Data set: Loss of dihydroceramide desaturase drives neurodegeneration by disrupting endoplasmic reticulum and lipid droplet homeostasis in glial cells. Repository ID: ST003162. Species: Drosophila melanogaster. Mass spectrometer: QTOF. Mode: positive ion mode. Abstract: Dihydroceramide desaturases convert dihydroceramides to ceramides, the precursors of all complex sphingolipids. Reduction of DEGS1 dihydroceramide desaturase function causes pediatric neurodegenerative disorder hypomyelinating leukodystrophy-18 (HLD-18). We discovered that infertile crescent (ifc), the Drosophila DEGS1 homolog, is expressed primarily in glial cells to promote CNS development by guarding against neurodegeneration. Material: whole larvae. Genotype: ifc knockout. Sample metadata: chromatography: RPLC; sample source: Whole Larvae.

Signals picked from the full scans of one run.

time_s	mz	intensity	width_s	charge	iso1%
79	460.251	4.2e3	4	-	-
79	410.168	3.9e3	2	-	-
79	346.127	3.8e3	2	-	-
79	119.036	3.8e3	2	-	-
79	1211.584	3.7e3	2	-	-
79	112.050	3.6e3	2	-	-
79	436.160	3.4e3	2	-	-
79	342.141	3.4e3	2	-	-
79	352.063	3.2e3	2	-	-
79	221.150	3.2e3	3	-	-
79	219.005	3.0e3	3	-	-
79	275.136	3.0e3	2	-	-
79	432.153	2.7e3	2	-	-
79	416.161	2.6e3	2	-	-
79	117.057	2.5e3	2	-	-
79	448.230	2.3e3	2	-	-
79	417.158	2.2e3	2	-	-
79	303.201	2.2e3	3	-	-
79	317.218	2.1e3	3	-	-
79	504.281	2.0e3	2	-	-
79	273.228	1.9e3	3	-	-
79	447.069	1.7e3	2	-	-
80	248.113	8.5e3	2	-	-
80	205.154	7.9e3	3	-	-
80	304.161	7.0e3	2	-	-
80	188.139	6.6e3	3	-	-
80	244.130	6.3e3	2	-	-
80	325.114	6.2e3	4	-	-
80	1135.019	6.1e3	2	2	109
80	302.135	5.8e3	2	-	-
80	247.140	5.1e3	2	-	-
80	601.334	5.0e3	2	-	-
80	229.129	4.8e3	2	-	-
80	294.145	4.3e3	2	-	-
80	62.963	4.2e3	3	-	-
80	234.098	4.1e3	1	-	-
80	268.104	4.1e3	2	-	-
80	370.197	3.6e3	2	-	-
80	402.237	3.3e3	3	-	-
80	97.028	3.2e3	5	-	-
80	288.203	3.2e3	2	-	-
80	224.113	3.1e3	2	-	-
80	252.109	3.1e3	2	-	-
80	545.068	2.8e3	2	-	-
80	297.145	2.8e3	2	-	-
80	81.033	2.7e3	2	-	-
80	253.129	2.6e3	2	-	-
80	274.185	2.5e3	3	-	-
80	487.170	2.5e3	3	-	-
80	219.168	2.2e3	2	-	-
80	244.165	2.1e3	3	-	-
80	400.148	2.0e3	2	-	-
80	80.049	1.8e3	3	-	-
80	274.152	1.8e3	4	-	-
80	198.090	7.8e3	5	-	-
80	400.196	7.2e3	2	-	-
80	432.224	5.6e3	2	-	-
80	114.101	5.3e3	3	-	-
80	686.099	5.2e3	1	-	-
80	200.103	5.0e3	4	-	-
80	272.172	4.6e3	3	-	-
80	225.123	4.3e3	4	-	-
80	399.145	3.9e3	3	-	-
80	357.056	3.9e3	2	-	-
80	544.060	3.8e3	2	-	-
80	98.096	3.1e3	3	-	-
80	191.139	3.0e3	4	-	-
80	133.097	3.0e3	4	-	-
80	313.030	2.9e3	2	-	-
80	116.105	2.3e3	2	-	-
80	157.106	2.2e3	2	-	-
80	338.182	2.1e3	2	-	-
80	187.108	2.1e3	2	-	-
81	370.052	6.8e3	3	-	-
81	389.121	6.3e3	2	-	-
81	230.186	5.8e3	4	-	-
81	102.091	5.6e3	5	-	-
81	150.077	5.0e3	6	-	-
81	290.085	4.2e3	3	-	-
81	421.112	4.0e3	2	-	-
81	300.003	3.6e3	5	-	-
81	625.135	3.3e3	2	-	-
81	626.144	3.0e3	2	-	-
81	1153.995	2.8e3	2	2	122
81	231.145	2.7e3	6	-	-
81	160.164	2.1e3	4	-	-
81	163.061	2.0e3	5	-	-
81	352.125	1.9e3	3	-	-
81	568.185	1.7e3	2	-	-
81	332.151	1.5e3	2	-	-
81	145.049	6.7e3	11	-	-
81	539.218	5.4e3	2	-	-
81	88.076	5.1e3	3	-	-
81	648.127	4.7e3	2	-	-
81	221.019	4.2e3	2	-	-
81	647.117	4.1e3	2	-	-
81	559.101	3.7e3	3	-	-
81	144.048	3.2e3	3	-	-
81	179.090	2.5e3	3	-	-
81	192.073	2.5e3	12	-	-
81	392.034	2.2e3	2	-	-
81	336.226	1.7e3	14	-	-
81	564.145	1.7e3	4	-	-
81	544.135	1.4e3	7	-	-
81	304.099	1.4e3	4	-	-
81	288.109	1.4e3	3	-	-
81	424.960	1.3e3	2	-	-
82	260.027	7.5e3	4	-	-
82	219.083	6.1e3	4	-	-
82	327.994	4.4e3	2	-	-
82	321.985	3.8e3	4	-	-
82	168.963	3.7e3	4	-	-
82	238.967	3.4e3	3	-	-
82	320.975	3.2e3	4	-	-
82	90.977	3.0e3	3	-	-
82	707.222	2.9e3	5	1	38
82	374.038	2.2e3	4	-	-
82	374.107	2.2e3	4	-	-
82	274.090	2.1e3	4	-	-
82	226.106	2.0e3	6	-	-
82	501.079	1.9e3	4	-	-
82	124.937	1.9e3	6	-	-
82	261.093	1.7e3	3	-	-
82	387.087	1.7e3	3	-	-
82	602.142	1.6e3	4	-	-
82	296.025	1.4e3	2	-	-
82	343.967	1.4e3	3	-	-
82	226.951	1.4e3	2	-	-
82	243.183	8.5e3	3	1	19
82	173.139	8.2e3	6	1	14
82	485.064	7.6e3	5	1	19
82	87.044	5.7e3	6	-	-
82	142.948	5.5e3	4	-	-
82	765.179	4.9e3	4	1	30
82	264.014	4.6e3	3	-	-
82	352.055	3.9e3	4	-	-
82	491.052	2.3e3	3	-	-
82	220.072	2.2e3	4	-	-
82	154.089	1.7e3	4	-	-
82	266.012	1.6e3	3	-	-
82	254.941	1.5e3	3	-	-
83	80.947	6.7e3	3	-	-
83	137.059	6.0e3	5	-	-
83	254.019	3.6e3	6	-	-
83	481.022	3.6e3	3	-	-
83	192.159	3.1e3	11	-	-
83	82.945	3.0e3	3	-	-
83	533.156	2.8e3	6	-	-
83	498.994	2.8e3	4	-	-
83	146.092	2.6e3	4	-	-
83	483.019	2.3e3	3	-	-
83	98.919	1.9e3	4	-	-
83	507.033	1.8e3	3	-	-
83	307.100	1.7e3	3	-	-
83	543.022	1.7e3	2	-	-
83	556.954	1.6e3	3	-	-
83	201.171	1.5e3	4	-	-
83	554.956	1.3e3	3	-	-
83	180.903	6.9e3	4	-	-
83	543.132	5.0e3	7	-	-
83	236.997	4.8e3	5	-	-
83	232.958	2.9e3	5	-	-
83	155.042	2.8e3	6	-	-
83	164.008	2.5e3	8	-	-
83	235.057	2.3e3	6	-	-
83	279.987	1.9e3	4	-	-
83	162.955	1.9e3	7	-	-
83	258.981	1.8e3	4	-	-
83	579.113	1.7e3	5	-	-
83	511.174	1.5e3	5	-	-
83	601.094	1.4e3	4	-	-
83	538.987	1.3e3	4	-	-
84	214.006	5.1e3	4	-	-
84	96.921	4.9e3	5	-	-
84	501.038	4.7e3	5	1	21
84	151.048	4.1e3	7	-	-
84	134.019	4.0e3	4	-	-
84	152.032	3.5e3	5	-	-
84	496.997	3.2e3	3	-	-
84	185.990	2.1e3	6	-	-
84	188.035	1.8e3	6	-	-
84	214.141	1.7e3	6	-	-
84	523.015	1.4e3	5	-	-
84	839.112	1.4e3	3	-	-
84	390.011	1.3e3	5	-	-
84	287.938	1.2e3	3	-	-
84	556.122	1.2e3	3	-	-
84	112.895	8.0e3	5	-	-
84	177.024	5.8e3	5	-	-
84	244.012	4.9e3	6	-	-
84	114.892	4.3e3	4	-	-
84	455.011	4.2e3	5	1	21
84	196.877	3.7e3	5	-	-
84	229.980	3.7e3	4	-	-
84	781.154	2.7e3	4	1	36
84	274.953	2.1e3	4	-	-
84	158.921	1.6e3	6	-	-
84	343.100	1.6e3	4	-	-
84	617.068	1.5e3	5	-	-
84	506.137	1.5e3	5	-	-
